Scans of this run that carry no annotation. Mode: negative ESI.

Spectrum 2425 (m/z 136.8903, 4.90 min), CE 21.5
| Ion m/z | relative abundance |
| ---: | ---: |
| 136.890 | 100 |
| 122.951 | 2 |
| 93.044 | 4 |
| 93.033 | 7 |
| 76.911 | 2 |
| 69.963 | 3 |

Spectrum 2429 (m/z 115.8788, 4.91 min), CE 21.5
| Ion m/z | relative abundance |
| ---: | ---: |
| 115.879 | 8 |
| 99.924 | 100 |
| 70.902 | 15 |

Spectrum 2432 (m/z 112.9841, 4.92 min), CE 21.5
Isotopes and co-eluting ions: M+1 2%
| Ion m/z | relative abundance |
| ---: | ---: |
| 112.984 | 10 |
| 68.994 | 100 |

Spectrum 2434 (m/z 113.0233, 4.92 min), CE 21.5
| Ion m/z | relative abundance |
| ---: | ---: |
| 68.994 | 100 |

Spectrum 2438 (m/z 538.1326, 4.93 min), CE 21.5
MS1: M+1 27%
| Ion m/z | relative abundance |
| ---: | ---: |
| 466.209 | 20 |
| 379.157 | 32 |
| 306.966 | 21 |
| 279.846 | 18 |
| 200.858 | 100 |
| 199.850 | 58 |
| 193.791 | 21 |
| 165.948 | 19 |
| 99.924 | 86 |
| 79.890 | 16 |
| 68.040 | 17 |
| 62.906 | 16 |

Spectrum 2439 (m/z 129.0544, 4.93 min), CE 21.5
| Ion m/z | relative abundance |
| ---: | ---: |
| 105.291 | 27 |
| 99.924 | 48 |
| 92.917 | 28 |
| 88.410 | 27 |
| 79.829 | 32 |
| 71.232 | 69 |
| 71.228 | 100 |
| 71.221 | 48 |
| 55.634 | 28 |

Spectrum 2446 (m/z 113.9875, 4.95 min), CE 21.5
| Ion m/z | relative abundance |
| ---: | ---: |
| 113.987 | 21 |
| 97.930 | 19 |
| 69.997 | 93 |
| 68.994 | 100 |

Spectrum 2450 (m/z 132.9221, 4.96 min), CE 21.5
| Ion m/z | relative abundance |
| ---: | ---: |
| 132.922 | 20 |
| 116.919 | 4 |
| 115.919 | 100 |
| 100.932 | 7 |

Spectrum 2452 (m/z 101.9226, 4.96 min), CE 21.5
| Ion m/z | relative abundance |
| ---: | ---: |
| 101.923 | 44 |
| 99.924 | 100 |

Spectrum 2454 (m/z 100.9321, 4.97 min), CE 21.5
| Ion m/z | relative abundance |
| ---: | ---: |
| 100.932 | 100 |
| 69.093 | 1 |

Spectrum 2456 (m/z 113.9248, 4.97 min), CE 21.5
| Ion m/z | relative abundance |
| ---: | ---: |
| 113.925 | 100 |
| 111.149 | 1 |
| 97.930 | 10 |
| 90.891 | 1 |
| 69.998 | 36 |
| 68.994 | 36 |

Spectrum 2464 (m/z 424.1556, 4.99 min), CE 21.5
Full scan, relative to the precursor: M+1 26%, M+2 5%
| Ion m/z | relative abundance |
| ---: | ---: |
| 379.158 | 100 |
| 144.922 | 48 |
| 116.927 | 4 |
| 115.919 | 40 |
| 100.932 | 12 |
| 99.924 | 60 |

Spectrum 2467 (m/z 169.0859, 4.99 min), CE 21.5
| Ion m/z | relative abundance |
| ---: | ---: |
| 169.086 | 36 |
| 125.096 | 100 |
| 97.064 | 10 |
| 74.016 | 8 |

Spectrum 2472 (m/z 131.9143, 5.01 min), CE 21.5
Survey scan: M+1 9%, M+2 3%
| Ion m/z | relative abundance |
| ---: | ---: |
| 115.919 | 100 |
| 100.932 | 4 |
| 99.924 | 13 |
| 70.922 | 5 |

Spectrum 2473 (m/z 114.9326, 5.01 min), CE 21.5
| Ion m/z | relative abundance |
| ---: | ---: |
| 114.933 | 100 |
| 99.924 | 81 |
| 97.930 | 9 |
| 68.994 | 14 |

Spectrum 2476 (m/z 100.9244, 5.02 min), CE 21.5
| Ion m/z | relative abundance |
| ---: | ---: |
| 100.924 | 100 |
| 85.981 | 1 |
| 71.048 | 6 |
| 70.103 | 1 |

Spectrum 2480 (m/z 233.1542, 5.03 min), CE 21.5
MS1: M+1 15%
| Ion m/z | relative abundance |
| ---: | ---: |
| 233.154 | 100 |
| 169.455 | 1 |
| 162.489 | 1 |
| 153.666 | 2 |
| 83.049 | 2 |
| 75.765 | 1 |
| 71.267 | 2 |
| 71.232 | 3 |
| 71.228 | 6 |

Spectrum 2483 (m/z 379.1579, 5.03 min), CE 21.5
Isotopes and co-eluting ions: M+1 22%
| Ion m/z | relative abundance |
| ---: | ---: |
| 379.158 | 100 |
| 361.147 | 2 |
| 175.861 | 2 |
| 116.927 | 8 |
| 99.924 | 6 |
| 71.052 | 5 |
| 71.048 | 7 |
| 62.039 | 2 |

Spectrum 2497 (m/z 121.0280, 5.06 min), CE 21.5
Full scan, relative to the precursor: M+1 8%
| Ion m/z | relative abundance |
| ---: | ---: |
| 121.028 | 100 |
| 96.065 | 4 |
| 93.927 | 3 |

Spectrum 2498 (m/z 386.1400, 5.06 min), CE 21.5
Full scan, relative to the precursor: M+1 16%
| Ion m/z | relative abundance |
| ---: | ---: |
| 341.143 | 100 |
| 243.753 | 17 |
| 217.752 | 18 |
| 144.922 | 52 |
| 116.926 | 21 |
| 115.919 | 40 |
| 99.924 | 51 |

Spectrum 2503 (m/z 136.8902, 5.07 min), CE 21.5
| Ion m/z | relative abundance |
| ---: | ---: |
| 136.890 | 100 |
| 99.924 | 3 |
| 93.044 | 3 |
| 93.033 | 7 |
| 77.891 | 3 |

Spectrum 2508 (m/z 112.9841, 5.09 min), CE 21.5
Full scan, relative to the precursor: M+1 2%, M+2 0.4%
| Ion m/z | relative abundance |
| ---: | ---: |
| 112.984 | 11 |
| 68.994 | 100 |

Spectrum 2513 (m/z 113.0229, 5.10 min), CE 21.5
| Ion m/z | relative abundance |
| ---: | ---: |
| 68.994 | 100 |

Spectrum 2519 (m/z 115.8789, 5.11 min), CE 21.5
| Ion m/z | relative abundance |
| ---: | ---: |
| 115.879 | 6 |
| 99.924 | 100 |

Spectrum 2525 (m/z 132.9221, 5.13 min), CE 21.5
| Ion m/z | relative abundance |
| ---: | ---: |
| 132.922 | 22 |
| 115.919 | 100 |
| 100.932 | 7 |

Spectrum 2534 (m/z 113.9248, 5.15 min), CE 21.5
| Ion m/z | relative abundance |
| ---: | ---: |
| 113.925 | 100 |
| 97.930 | 10 |
| 69.997 | 25 |
| 68.994 | 27 |

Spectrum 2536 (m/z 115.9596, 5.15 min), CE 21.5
| Ion m/z | relative abundance |
| ---: | ---: |
| 115.959 | 7 |
| 99.924 | 100 |
| 70.769 | 15 |

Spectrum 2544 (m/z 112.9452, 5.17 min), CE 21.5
| Ion m/z | relative abundance |
| ---: | ---: |
| 68.994 | 100 |

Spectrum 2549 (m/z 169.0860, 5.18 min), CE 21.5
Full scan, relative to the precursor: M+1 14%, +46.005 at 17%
| Ion m/z | relative abundance |
| ---: | ---: |
| 169.085 | 39 |
| 125.096 | 100 |
| 71.048 | 12 |
| 59.057 | 10 |

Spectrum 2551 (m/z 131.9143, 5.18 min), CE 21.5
| Ion m/z | relative abundance |
| ---: | ---: |
| 115.919 | 100 |
| 100.932 | 5 |
| 99.924 | 15 |
| 70.923 | 8 |

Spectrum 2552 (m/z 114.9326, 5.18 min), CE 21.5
| Ion m/z | relative abundance |
| ---: | ---: |
| 114.933 | 100 |
| 99.924 | 75 |
| 97.930 | 7 |
| 68.994 | 16 |

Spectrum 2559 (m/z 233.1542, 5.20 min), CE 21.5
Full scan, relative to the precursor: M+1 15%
| Ion m/z | relative abundance |
| ---: | ---: |
| 233.154 | 100 |
| 203.794 | 2 |
| 90.886 | 2 |
| 83.049 | 3 |

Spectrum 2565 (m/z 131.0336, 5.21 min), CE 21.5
| Ion m/z | relative abundance |
| ---: | ---: |
| 131.034 | 16 |
| 113.925 | 100 |
| 99.924 | 69 |
| 87.044 | 35 |
| 85.064 | 13 |

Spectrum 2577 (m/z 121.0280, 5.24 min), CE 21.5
| Ion m/z | relative abundance |
| ---: | ---: |
| 121.028 | 100 |
| 114.555 | 4 |
| 105.229 | 4 |
| 101.140 | 4 |
| 70.346 | 32 |
| 58.447 | 4 |

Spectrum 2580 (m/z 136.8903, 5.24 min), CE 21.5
| Ion m/z | relative abundance |
| ---: | ---: |
| 136.890 | 100 |
| 93.044 | 7 |
| 93.033 | 8 |

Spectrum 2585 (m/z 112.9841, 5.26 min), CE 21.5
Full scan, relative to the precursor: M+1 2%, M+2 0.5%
| Ion m/z | relative abundance |
| ---: | ---: |
| 112.984 | 10 |
| 68.994 | 100 |

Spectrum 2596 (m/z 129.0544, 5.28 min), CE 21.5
| Ion m/z | relative abundance |
| ---: | ---: |
| 129.054 | 33 |
| 99.924 | 49 |
| 85.028 | 73 |
| 70.962 | 100 |
| 70.958 | 82 |

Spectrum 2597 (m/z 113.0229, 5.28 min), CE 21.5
| Ion m/z | relative abundance |
| ---: | ---: |
| 68.994 | 100 |

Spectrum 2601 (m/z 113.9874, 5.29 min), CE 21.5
| Ion m/z | relative abundance |
| ---: | ---: |
| 113.987 | 16 |
| 97.930 | 45 |
| 95.956 | 8 |
| 69.997 | 85 |
| 68.994 | 100 |

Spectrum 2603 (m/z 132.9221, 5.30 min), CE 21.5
| Ion m/z | relative abundance |
| ---: | ---: |
| 132.922 | 19 |
| 116.919 | 4 |
| 115.919 | 100 |
| 100.932 | 7 |

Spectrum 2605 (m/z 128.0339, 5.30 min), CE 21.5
| Ion m/z | relative abundance |
| ---: | ---: |
| 128.034 | 100 |
| 110.083 | 16 |
| 109.037 | 16 |
| 99.924 | 34 |
| 80.978 | 15 |

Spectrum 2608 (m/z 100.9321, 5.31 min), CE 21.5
| Ion m/z | relative abundance |
| ---: | ---: |
| 101.023 | 1 |
| 100.932 | 100 |
| 100.924 | 60 |
| 100.902 | 1 |
| 99.924 | 41 |

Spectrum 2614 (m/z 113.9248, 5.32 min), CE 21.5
| Ion m/z | relative abundance |
| ---: | ---: |
| 113.925 | 100 |
| 97.930 | 8 |
| 69.997 | 20 |
| 68.994 | 24 |
| 66.009 | 2 |

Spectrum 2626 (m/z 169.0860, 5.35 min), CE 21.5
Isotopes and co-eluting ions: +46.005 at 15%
| Ion m/z | relative abundance |
| ---: | ---: |
| 169.086 | 27 |
| 134.893 | 28 |
| 125.096 | 100 |
| 125.060 | 10 |
| 105.904 | 9 |
| 67.968 | 9 |

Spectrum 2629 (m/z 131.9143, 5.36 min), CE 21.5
| Ion m/z | relative abundance |
| ---: | ---: |
| 115.919 | 100 |
| 100.932 | 7 |
| 99.924 | 20 |
| 70.921 | 8 |

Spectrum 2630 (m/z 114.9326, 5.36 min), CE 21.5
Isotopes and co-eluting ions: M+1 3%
| Ion m/z | relative abundance |
| ---: | ---: |
| 114.933 | 100 |
| 99.924 | 77 |
| 97.930 | 10 |
| 68.994 | 11 |

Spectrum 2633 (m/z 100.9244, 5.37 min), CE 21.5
| Ion m/z | relative abundance |
| ---: | ---: |
| 100.924 | 100 |
| 70.949 | 1 |
| 67.089 | 1 |

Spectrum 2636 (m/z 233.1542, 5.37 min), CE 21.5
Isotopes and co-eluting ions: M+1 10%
| Ion m/z | relative abundance |
| ---: | ---: |
| 233.154 | 100 |
| 213.484 | 2 |
| 161.499 | 2 |
| 116.680 | 2 |
| 114.691 | 2 |
| 84.051 | 2 |
| 70.224 | 17 |
| 66.490 | 2 |
| 63.218 | 2 |
| 57.509 | 2 |

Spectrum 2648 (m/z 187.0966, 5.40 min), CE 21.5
| Ion m/z | relative abundance |
| ---: | ---: |
| 187.097 | 100 |
| 159.893 | 7 |
| 158.892 | 7 |
| 143.898 | 8 |
| 142.929 | 5 |
| 126.099 | 5 |
| 125.096 | 40 |
| 113.925 | 27 |
| 99.924 | 10 |
| 98.938 | 11 |
| 65.899 | 4 |

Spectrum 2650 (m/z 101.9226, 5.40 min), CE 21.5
| Ion m/z | relative abundance |
| ---: | ---: |
| 101.923 | 35 |
| 99.924 | 100 |

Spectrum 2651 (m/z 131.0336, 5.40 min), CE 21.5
| Ion m/z | relative abundance |
| ---: | ---: |
| 131.033 | 13 |
| 113.925 | 100 |
| 99.924 | 82 |
| 87.043 | 21 |
| 85.064 | 8 |
| 73.942 | 8 |
| 52.914 | 9 |

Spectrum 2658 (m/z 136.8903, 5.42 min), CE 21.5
| Ion m/z | relative abundance |
| ---: | ---: |
| 136.890 | 100 |
| 93.044 | 3 |
| 93.033 | 5 |

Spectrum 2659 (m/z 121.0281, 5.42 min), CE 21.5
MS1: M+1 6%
| Ion m/z | relative abundance |
| ---: | ---: |
| 121.028 | 100 |
| 113.379 | 4 |
| 107.353 | 4 |
| 97.264 | 5 |
| 70.346 | 30 |
| 68.672 | 3 |
| 67.360 | 4 |
| 52.846 | 4 |

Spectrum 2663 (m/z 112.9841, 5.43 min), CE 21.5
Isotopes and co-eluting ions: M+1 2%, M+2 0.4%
| Ion m/z | relative abundance |
| ---: | ---: |
| 112.984 | 11 |
| 68.994 | 100 |

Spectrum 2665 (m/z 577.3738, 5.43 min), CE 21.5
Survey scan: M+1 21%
| Ion m/z | relative abundance |
| ---: | ---: |
| 577.374 | 100 |
| 503.339 | 12 |
| 485.326 | 9 |
| 388.330 | 4 |
| 338.209 | 4 |

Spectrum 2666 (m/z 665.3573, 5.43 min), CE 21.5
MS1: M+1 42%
| Ion m/z | relative abundance |
| ---: | ---: |
| 665.356 | 100 |
| 465.177 | 4 |
| 91.093 | 3 |
| 73.930 | 7 |

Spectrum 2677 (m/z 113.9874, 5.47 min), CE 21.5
| Ion m/z | relative abundance |
| ---: | ---: |
| 113.988 | 18 |
| 97.930 | 46 |
| 69.998 | 82 |
| 68.994 | 100 |

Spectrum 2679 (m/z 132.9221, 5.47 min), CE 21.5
| Ion m/z | relative abundance |
| ---: | ---: |
| 132.922 | 22 |
| 116.919 | 4 |
| 115.919 | 100 |
| 100.932 | 6 |

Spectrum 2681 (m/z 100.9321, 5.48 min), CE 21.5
| Ion m/z | relative abundance |
| ---: | ---: |
| 100.932 | 100 |
| 83.929 | 1 |
| 71.992 | 1 |
| 54.010 | 1 |

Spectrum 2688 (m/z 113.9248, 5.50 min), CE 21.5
| Ion m/z | relative abundance |
| ---: | ---: |
| 113.925 | 100 |
| 97.930 | 9 |
| 93.064 | 2 |
| 69.998 | 21 |
| 68.994 | 24 |

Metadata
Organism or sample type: Solanum lycopersicum
Instrument: Thermo Q Exactive Plus Orbitrap
Treatment: control (no waterlogging)
Material: roots
Extract: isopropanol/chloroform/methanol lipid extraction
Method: C30 reversed phase, negative mode
Strain: Moneymaker
Project: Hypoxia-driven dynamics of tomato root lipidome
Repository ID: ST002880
